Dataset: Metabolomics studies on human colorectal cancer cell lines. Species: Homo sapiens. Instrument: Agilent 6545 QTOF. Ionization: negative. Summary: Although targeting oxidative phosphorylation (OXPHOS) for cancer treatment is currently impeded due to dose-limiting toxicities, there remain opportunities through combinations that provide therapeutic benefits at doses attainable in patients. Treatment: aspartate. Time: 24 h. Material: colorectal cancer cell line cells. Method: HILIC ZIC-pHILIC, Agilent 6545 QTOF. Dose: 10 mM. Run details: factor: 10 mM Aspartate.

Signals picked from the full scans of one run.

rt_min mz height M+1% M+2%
28.75 491.854 7.0e3 - -
28.75 637.785 7.0e3 - -
28.75 744.801 6.4e3 60 40
28.75 78.968 6.4e3 - -
28.75 881.751 6.2e3 - -
28.75 734.772 6.1e3 55 -
28.75 759.769 6.0e3 - -
28.75 594.774 5.8e3 59 -
28.75 379.907 5.8e3 - -
28.75 587.852 5.6e3 - -
28.75 516.853 5.4e3 - -
28.75 684.820 5.4e3 - -
28.75 559.808 5.3e3 - -
28.75 691.818 5.1e3 - -
28.75 311.922 5.1e3 - -
28.75 874.764 5.1e3 66 63
28.75 855.757 5.0e3 - -
28.75 795.789 5.0e3 - -
28.75 830.763 4.9e3 - -
28.75 717.808 4.8e3 - -
28.75 751.786 4.8e3 - -
28.75 698.803 4.8e3 - -
28.75 613.836 4.7e3 - -
28.75 960.726 4.7e3 - -
28.75 769.795 4.5e3 - -
28.75 78.978 4.0e3 - -
28.75 576.822 3.9e3 - -
28.75 516.798 3.9e3 - -
28.75 776.782 3.8e3 - -
28.75 509.872 3.8e3 - -
28.75 276.931 3.7e3 - -
28.75 214.931 3.7e3 - -
28.75 986.722 3.6e3 63 -
28.75 848.769 3.6e3 - -
28.75 873.765 3.3e3 - -
28.75 379.930 3.3e3 - -
28.75 743.797 3.1e3 - -
28.75 829.769 3.0e3 - -
28.75 600.821 3.0e3 - -
28.75 786.762 2.6e3 - -
